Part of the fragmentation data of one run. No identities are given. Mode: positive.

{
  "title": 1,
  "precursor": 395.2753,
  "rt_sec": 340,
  "masses": [139.0382, 165.0356, 165.0918, 169.0900, 177.0902, 205.1354, 222.1003, 224.9053, 242.0615, 248.1355, 273.1808, 274.0760, 279.1921, 288.1054, 291.1614, 296.1409, 307.6768, 318.0407, 349.2248, 357.1668, 393.2607, 395.2768],
  "heights": [3, 3, 3, 3, 4, 3, 3, 2, 3, 3, 3, 3, 3, 2, 6, 3, 3, 3, 4, 3, 48, 100]
}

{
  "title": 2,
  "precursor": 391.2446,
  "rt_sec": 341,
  "masses": [155.0862, 159.1212, 209.1185, 215.1634, 225.1172, 226.1453, 249.1143, 267.8883, 273.1315, 287.1133, 291.0782, 291.1596, 291.3158, 311.1978, 315.7668, 315.9896, 335.7124, 343.6956, 352.0974, 360.0001, 367.6739, 391.2475],
  "heights": [57, 51, 57, 99, 60, 75, 58, 52, 56, 65, 57, 55, 55, 51, 53, 60, 75, 62, 69, 56, 58, 100]
}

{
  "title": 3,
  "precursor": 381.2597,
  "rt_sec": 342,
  "masses": [105.0769, 149.0726, 167.0868, 171.0840, 181.0386, 181.9929, 185.1198, 194.0973, 200.0690, 209.0753, 214.1316, 225.0993, 245.0331, 252.1287, 264.9145, 269.9317, 279.1290, 351.2579, 379.1391, 379.2007, 379.2456, 381.2606],
  "heights": [7, 7, 7, 6, 8, 7, 7, 6, 7, 8, 6, 7, 6, 6, 7, 8, 7, 9, 7, 11, 25, 100]
}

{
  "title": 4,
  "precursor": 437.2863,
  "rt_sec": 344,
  "masses": [177.0584, 183.0896, 186.9733, 224.0944, 265.0732, 268.8670, 278.1605, 307.1060, 308.0538, 317.2038, 323.1913, 344.8695, 357.0503, 371.1729, 373.1612, 374.4384, 375.2126, 387.2513, 392.0862, 395.1177, 407.2724, 437.2884],
  "heights": [10, 8, 11, 9, 7, 8, 10, 10, 8, 8, 7, 8, 7, 9, 9, 8, 14, 8, 9, 9, 9, 100]
}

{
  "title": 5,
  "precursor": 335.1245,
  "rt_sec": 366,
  "masses": [91.8770, 103.0714, 105.0707, 133.0959, 139.0394, 169.0703, 175.1091, 197.9301, 209.0935, 229.0900, 234.9146, 235.1678, 237.0879, 249.9314, 255.1053, 275.1670, 275.1971, 289.0077, 301.2196, 333.1647, 333.2265, 335.1239],
  "heights": [9, 7, 11, 9, 9, 14, 8, 8, 10, 9, 8, 8, 12, 9, 7, 8, 17, 8, 8, 8, 8, 100]
}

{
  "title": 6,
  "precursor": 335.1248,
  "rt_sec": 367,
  "masses": [91.0513, 103.0573, 137.0618, 145.0984, 149.9996, 155.1061, 168.1817, 170.8967, 177.1141, 188.8335, 201.1286, 207.1036, 221.1171, 236.0903, 255.1052, 255.1537, 278.2190, 305.1728, 333.2034, 335.1267],
  "heights": [5, 5, 4, 4, 4, 4, 4, 5, 4, 6, 4, 4, 6, 6, 6, 5, 6, 5, 6, 100]
}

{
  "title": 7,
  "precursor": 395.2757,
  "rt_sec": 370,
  "masses": [111.0075, 119.0860, 125.0206, 153.0633, 165.0941, 175.0781, 180.0384, 192.1035, 193.0810, 201.1141, 218.1679, 219.1418, 251.0994, 251.1246, 270.0620, 270.2059, 277.1641, 323.0988, 363.2459, 375.4318, 393.2599, 395.2752],
  "heights": [2, 2, 2, 2, 2, 2, 2, 2, 3, 3, 2, 3, 2, 3, 2, 2, 2, 2, 2, 2, 31, 100]
}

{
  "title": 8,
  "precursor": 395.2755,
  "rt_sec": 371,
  "masses": [116.0679, 133.0987, 162.0838, 177.1298, 201.0889, 209.1155, 209.9363, 221.0813, 221.1317, 223.1303, 227.0497, 229.1201, 236.1390, 246.2522, 265.1508, 277.0054, 282.9513, 292.9446, 349.2373, 374.6577, 393.2604, 395.2775],
  "heights": [3, 4, 3, 3, 4, 3, 3, 4, 3, 5, 3, 3, 3, 4, 3, 3, 3, 3, 3, 3, 42, 100]
}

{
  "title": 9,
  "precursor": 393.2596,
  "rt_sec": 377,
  "masses": [82.9435, 107.0543, 111.0434, 151.0737, 167.0688, 169.1351, 173.0938, 177.0108, 201.8035, 221.0868, 239.7424, 257.9211, 262.1626, 296.1684, 298.8487, 299.9779, 319.2306, 351.0306, 364.2484, 391.2061, 391.2474, 393.2615],
  "heights": [4, 3, 3, 3, 3, 3, 3, 3, 3, 4, 3, 4, 4, 3, 4, 3, 3, 3, 3, 5, 15, 100]
}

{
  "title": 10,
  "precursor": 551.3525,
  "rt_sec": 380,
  "masses": [145.0864, 163.0733, 186.0847, 190.1151, 199.0947, 225.0754, 243.1046, 265.1120, 318.1436, 323.0063, 323.1100, 348.1919, 371.1461, 389.2037, 452.8587, 465.2519, 465.3137, 473.4882, 479.2596, 549.2950, 549.4993, 551.3553],
  "heights": [3, 4, 3, 3, 5, 3, 4, 3, 4, 3, 3, 3, 3, 3, 3, 4, 3, 3, 5, 5, 3, 100]
}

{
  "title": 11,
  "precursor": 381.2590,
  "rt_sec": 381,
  "masses": [105.0666, 109.1123, 115.9586, 123.0397, 138.0604, 167.0713, 175.1125, 189.1369, 209.0781, 223.1335, 228.1844, 241.1954, 253.1501, 274.8407, 281.1300, 297.1295, 304.0408, 321.2563, 348.4331, 351.1594, 379.2451, 381.2606],
  "heights": [6, 7, 7, 6, 8, 6, 7, 6, 8, 6, 6, 7, 6, 7, 6, 7, 6, 6, 6, 7, 17, 100]
}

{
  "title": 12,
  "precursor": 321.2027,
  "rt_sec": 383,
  "masses": [50.0550, 139.0723, 147.1138, 148.0879, 149.0969, 151.1520, 163.1140, 164.0810, 172.0221, 173.0257, 201.1370, 221.1496, 226.0289, 226.1122, 258.0904, 260.0695, 263.0654, 275.2072, 292.3322, 319.0536, 319.1654, 319.2218],
  "heights": [7, 7, 6, 7, 6, 9, 7, 7, 6, 7, 7, 6, 12, 7, 8, 7, 6, 6, 6, 100, 19, 8]
}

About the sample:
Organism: Cyanobacteria
MS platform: maXis
Study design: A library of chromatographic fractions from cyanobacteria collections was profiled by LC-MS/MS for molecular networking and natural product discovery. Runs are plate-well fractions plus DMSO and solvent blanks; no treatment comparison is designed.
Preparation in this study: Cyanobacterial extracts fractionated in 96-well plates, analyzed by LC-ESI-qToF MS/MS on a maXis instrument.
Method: LC-ESI-qToF MS/MS, maXis
Dataset: Cyanobacteria
